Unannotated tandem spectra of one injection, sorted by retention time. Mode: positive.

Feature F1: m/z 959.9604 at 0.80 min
[294.851,745]
[555.705,636]
[611.074,745]
[675.791,872]
[680.019,999]
[710.954,672]
[720.608,599]
[838.556,763]
[886.144,599]
[957.971,654]

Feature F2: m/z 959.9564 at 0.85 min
[226.750,708]
[368.293,962]
[673.846,708]
[708.589,726]
[713.945,726]
[772.075,999]
[812.151,799]
[864.475,690]
[906.486,618]
[949.997,599]

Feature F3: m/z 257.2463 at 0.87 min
[107.084,999]
[142.937,577]
[164.922,463]
[177.181,474]
[200.170,505]
[215.203,474]
[215.919,577]
[219.206,536]
[237.216,587]
[257.246,505]

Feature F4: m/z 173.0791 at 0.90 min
[81.873,489]
[138.948,662]
[156.958,999]

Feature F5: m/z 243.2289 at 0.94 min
[128.885,559]
[132.054,542]
[142.122,593]
[159.971,288]
[166.169,711]
[196.069,525]
[203.921,897]
[204.132,999]
[222.134,643]
[227.053,474]

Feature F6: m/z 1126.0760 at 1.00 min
[151.003,574]
[188.068,732]
[189.079,524]
[205.101,999]
[439.006,346]
[906.265,346]
[922.043,574]
[931.197,346]
[1014.304,425]
[1017.818,386]

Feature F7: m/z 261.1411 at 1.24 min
[116.074,377]
[118.922,442]
[132.103,344]
[135.109,360]
[164.920,344]
[197.126,344]
[217.956,344]
[242.131,426]
[244.111,352]
[261.139,999]

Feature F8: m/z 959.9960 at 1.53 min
[388.281,904]
[390.996,791]
[429.706,999]
[664.958,754]
[711.548,697]
[726.534,886]
[738.882,942]
[755.518,810]
[770.494,678]
[922.012,603]

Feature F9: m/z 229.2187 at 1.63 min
[168.012,69]
[183.112,999]
[188.133,370]
[192.184,370]
[209.190,388]
[209.922,86]
[213.086,413]
[227.086,388]

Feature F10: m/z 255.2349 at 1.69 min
[116.068,414]
[127.118,487]
[133.097,422]
[135.121,585]
[139.108,422]
[176.823,479]
[236.944,447]
[237.113,463]
[237.223,999]
[253.107,422]

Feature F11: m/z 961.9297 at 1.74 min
[706.794,236]
[745.981,201]
[833.284,230]
[865.862,230]
[884.758,260]
[887.359,195]
[957.983,307]
[958.907,219]
[959.807,213]
[959.969,999]

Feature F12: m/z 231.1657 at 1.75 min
[116.067,999]
[118.088,631]
[183.110,915]
[191.941,431]
[207.046,463]
[212.053,400]
[227.053,463]
[229.118,978]
[229.211,536]
[229.247,379]

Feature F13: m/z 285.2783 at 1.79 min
[156.085,547]
[168.934,400]
[210.058,484]
[211.201,421]
[225.224,558]
[229.118,999]
[257.241,389]
[262.045,337]
[268.124,526]
[285.281,337]

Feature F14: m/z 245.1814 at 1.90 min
[144.084,624]
[151.117,500]
[191.087,541]
[198.139,489]
[199.132,541]
[204.899,635]
[229.214,999]
[243.087,479]
[243.129,905]
[245.184,853]

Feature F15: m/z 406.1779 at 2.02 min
[126.045,830]
[211.116,799]
[277.198,722]
[283.118,784]
[299.148,768]
[301.130,999]
[376.169,845]
[383.173,845]
[398.851,768]
[403.218,815]

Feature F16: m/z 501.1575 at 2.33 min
[263.032,267]
[278.934,285]
[386.715,279]
[398.208,273]
[413.281,290]
[421.221,256]
[427.445,407]
[454.873,320]
[499.521,320]
[501.158,999]

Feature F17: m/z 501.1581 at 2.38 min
[203.030,371]
[282.067,391]
[314.864,443]
[316.105,433]
[322.167,474]
[381.149,556]
[381.250,412]
[407.121,371]
[486.444,824]
[501.160,999]

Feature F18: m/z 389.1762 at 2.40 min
[213.158,358]
[246.074,310]
[303.137,351]
[348.198,324]
[349.655,310]
[383.239,282]
[386.155,296]
[387.157,296]
[387.658,331]
[389.175,999]

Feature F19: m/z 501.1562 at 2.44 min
[136.073,179]
[225.116,179]
[244.136,205]
[351.664,213]
[442.466,186]
[453.943,175]
[477.944,179]
[487.754,179]
[493.502,190]
[501.160,999]

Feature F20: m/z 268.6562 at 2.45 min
[125.130,408]
[144.055,308]
[157.101,375]
[191.186,358]
[194.120,449]
[197.166,383]
[223.123,399]
[229.219,449]
[261.144,391]
[267.127,999]

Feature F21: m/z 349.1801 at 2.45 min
[186.091,143]
[200.204,146]
[215.133,146]
[216.115,165]
[225.089,165]
[227.181,177]
[233.096,159]
[308.096,180]
[347.195,165]
[349.182,999]

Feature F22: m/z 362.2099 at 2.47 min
[182.089,717]
[216.156,706]
[228.140,803]
[249.137,554]
[263.148,695]
[270.126,532]
[275.084,521]
[335.109,597]
[360.176,999]
[360.247,543]

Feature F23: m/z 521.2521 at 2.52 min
[118.835,305]
[311.188,410]
[408.215,258]
[489.481,247]
[500.607,305]
[503.479,294]
[507.524,263]
[518.623,315]
[519.613,305]
[521.256,999]

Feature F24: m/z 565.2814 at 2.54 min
[107.096,306]
[143.118,403]
[189.035,410]
[517.169,358]
[519.117,336]
[531.795,365]
[545.960,425]
[549.267,403]
[562.330,350]
[565.282,999]

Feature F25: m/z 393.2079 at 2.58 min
[136.072,80]
[137.083,78]
[149.022,77]
[291.059,78]
[348.186,96]
[355.181,83]
[360.164,94]
[368.155,83]
[377.184,80]
[393.209,999]

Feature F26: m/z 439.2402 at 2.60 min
[145.055,354]
[198.080,280]
[228.100,227]
[262.120,291]
[282.264,275]
[312.182,227]
[402.452,380]
[426.663,254]
[432.727,344]
[437.233,999]

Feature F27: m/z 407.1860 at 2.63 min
[193.082,291]
[242.140,235]
[260.154,291]
[269.126,230]
[279.200,230]
[363.428,300]
[398.227,244]
[404.705,328]
[405.191,253]
[407.189,999]

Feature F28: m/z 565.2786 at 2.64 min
[166.062,311]
[176.096,236]
[267.131,236]
[311.146,274]
[425.894,306]
[453.956,231]
[462.002,236]
[491.277,252]
[562.637,285]
[565.282,999]

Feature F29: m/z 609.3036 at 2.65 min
[309.197,298]
[369.119,271]
[491.224,404]
[496.052,284]
[514.177,291]
[523.188,331]
[523.288,344]
[549.221,291]
[600.319,291]
[609.306,999]

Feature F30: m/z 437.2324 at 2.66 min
[97.967,198]
[125.099,210]
[252.905,202]
[272.122,239]
[311.118,206]
[407.889,215]
[412.181,215]
[426.231,252]
[435.269,210]
[437.237,999]

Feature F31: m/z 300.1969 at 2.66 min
[137.062,400]
[154.112,400]
[171.109,400]
[188.059,470]
[193.138,999]
[240.092,410]
[257.239,529]
[263.232,420]
[283.168,430]
[284.173,400]

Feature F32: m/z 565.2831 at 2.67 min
[174.055,272]
[279.107,266]
[280.175,266]
[289.299,289]
[340.266,233]
[470.917,239]
[537.207,255]
[548.289,261]
[563.279,455]
[565.277,999]

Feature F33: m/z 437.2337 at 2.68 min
[193.082,131]
[201.143,153]
[283.154,131]
[370.186,110]
[394.111,124]
[430.718,150]
[433.502,119]
[434.966,138]
[435.240,136]
[437.234,999]

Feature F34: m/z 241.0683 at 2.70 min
[103.865,488]
[135.121,697]
[149.091,999]
[152.078,662]
[165.165,511]
[181.038,581]
[181.944,488]
[187.113,546]
[193.109,500]
[223.099,523]

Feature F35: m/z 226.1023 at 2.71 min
[113.024,522]
[183.001,235]
[183.100,424]
[184.985,310]
[192.156,394]
[198.055,272]
[209.117,303]
[210.086,295]
[210.193,242]
[226.106,999]

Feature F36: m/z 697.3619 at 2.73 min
[120.082,423]
[183.146,335]
[271.154,321]
[438.014,321]
[525.134,284]
[654.703,314]
[679.282,350]
[692.648,503]
[694.703,467]
[697.362,999]

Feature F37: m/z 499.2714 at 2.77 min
[131.067,241]
[155.065,246]
[267.160,299]
[305.163,328]
[412.205,299]
[429.888,256]
[467.180,285]
[480.227,261]
[492.477,285]
[499.273,999]

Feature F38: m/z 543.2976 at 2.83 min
[175.118,719]
[189.131,813]
[335.776,986]
[385.744,733]
[451.238,746]
[467.197,719]
[512.747,839]
[535.966,733]
[540.320,826]
[543.293,999]

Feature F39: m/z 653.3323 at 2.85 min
[207.171,181]
[260.041,175]
[267.121,308]
[465.941,157]
[600.814,198]
[617.793,164]
[643.688,202]
[650.858,175]
[651.493,195]
[653.336,999]

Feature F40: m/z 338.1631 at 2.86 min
[96.085,153]
[236.824,165]
[283.147,172]
[297.220,161]
[303.238,165]
[309.866,168]
[311.188,153]
[321.664,202]
[336.188,206]
[338.160,999]

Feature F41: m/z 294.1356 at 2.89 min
[121.107,461]
[205.165,549]
[216.994,439]
[230.110,538]
[237.220,439]
[260.199,505]
[287.181,483]
[288.204,483]
[292.133,604]
[294.133,999]

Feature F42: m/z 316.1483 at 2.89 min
[130.047,193]
[222.096,279]
[244.099,212]
[257.241,189]
[272.158,186]
[273.160,175]
[273.891,197]
[297.152,230]
[314.162,186]
[316.147,999]

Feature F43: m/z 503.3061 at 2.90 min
[136.071,565]
[181.097,554]
[222.158,586]
[235.198,608]
[262.029,597]
[309.189,543]
[454.245,673]
[501.254,999]
[501.783,684]
[503.302,695]

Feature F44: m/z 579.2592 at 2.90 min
[105.063,302]
[239.089,285]
[273.993,290]
[311.188,337]
[495.889,290]
[503.246,285]
[521.253,424]
[521.778,360]
[577.248,325]
[579.266,999]

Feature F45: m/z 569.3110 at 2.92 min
[303.047,154]
[338.216,160]
[360.198,163]
[521.864,154]
[522.942,178]
[539.076,163]
[562.821,172]
[566.283,403]
[567.800,231]
[569.314,999]

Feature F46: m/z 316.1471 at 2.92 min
[94.998,109]
[124.022,133]
[269.063,114]
[279.116,121]
[285.197,145]
[302.161,158]
[305.105,131]
[307.135,109]
[314.145,124]
[316.147,999]

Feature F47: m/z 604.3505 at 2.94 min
[133.085,215]
[160.097,215]
[560.740,229]
[565.264,296]
[587.328,707]
[588.323,263]
[601.970,249]
[602.361,268]
[602.610,234]
[604.353,999]

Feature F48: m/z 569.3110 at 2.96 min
[221.056,69]
[241.092,72]
[252.915,70]
[499.676,92]
[512.274,76]
[553.230,73]
[566.226,83]
[566.292,92]
[567.296,164]
[569.313,999]

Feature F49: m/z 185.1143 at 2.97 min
[125.985,225]
[127.088,206]
[139.987,211]
[156.078,206]
[160.092,215]
[167.061,201]
[167.107,206]
[170.110,250]
[175.097,299]
[185.113,999]

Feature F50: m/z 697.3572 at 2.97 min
[139.841,103]
[228.139,108]
[275.117,115]
[416.203,117]
[556.789,120]
[596.825,103]
[692.621,136]
[694.333,152]
[694.712,129]
[697.360,999]

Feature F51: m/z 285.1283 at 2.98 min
[129.125,174]
[137.073,171]
[154.068,160]
[177.929,212]
[193.106,198]
[214.066,181]
[227.202,150]
[276.747,174]
[283.147,164]
[285.132,999]

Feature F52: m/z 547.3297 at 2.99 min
[133.086,428]
[177.112,265]
[212.917,265]
[302.095,265]
[413.702,301]
[459.285,245]
[508.986,301]
[543.568,240]
[545.301,275]
[547.331,999]

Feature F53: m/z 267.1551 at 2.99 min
[98.013,134]
[131.052,123]
[139.150,131]
[197.054,118]
[230.191,115]
[249.114,145]
[251.155,129]
[265.101,120]
[265.141,120]
[267.156,999]

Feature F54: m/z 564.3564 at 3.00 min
[126.049,551]
[133.085,458]
[480.510,448]
[537.300,476]
[547.282,439]
[547.332,999]
[559.295,467]
[560.260,541]
[561.163,439]
[564.361,868]

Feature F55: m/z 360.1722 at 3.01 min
[191.043,68]
[199.174,80]
[225.053,68]
[227.173,102]
[228.082,80]
[304.928,74]
[349.193,100]
[358.229,75]
[358.659,78]
[360.174,999]

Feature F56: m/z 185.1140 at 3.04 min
[101.949,100]
[125.097,86]
[143.998,108]
[161.971,76]
[163.113,86]
[167.100,48]
[168.978,74]
[170.118,66]
[183.098,74]
[185.116,999]

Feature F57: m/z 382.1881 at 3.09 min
[141.073,41]
[219.121,37]
[249.118,38]
[274.147,46]
[305.683,47]
[312.203,43]
[334.686,48]
[341.155,38]
[380.198,49]
[382.189,999]

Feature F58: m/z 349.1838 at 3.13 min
[122.068,816]
[131.073,774]
[159.095,999]
[162.097,816]
[186.094,900]
[252.119,872]
[259.115,703]
[317.919,915]
[335.133,999]
[349.185,760]

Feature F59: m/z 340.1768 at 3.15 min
[107.086,67]
[139.049,62]
[188.092,62]
[266.959,68]
[271.016,70]
[283.191,77]
[322.221,68]
[338.166,189]
[338.660,82]
[340.178,999]

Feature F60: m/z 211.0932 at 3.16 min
[95.081,243]
[128.100,243]
[136.929,265]
[138.033,243]
[145.927,72]
[151.069,171]
[209.078,226]
[209.153,320]
[211.090,999]

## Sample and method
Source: Homo sapiens
Instrument: maXis
Preparation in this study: Skin swabs extracted in 50% ethanol, analysed by LC-MS/MS on a Bruker maXis qTOF.
Material: facial skin swab
Time: day 9
Study: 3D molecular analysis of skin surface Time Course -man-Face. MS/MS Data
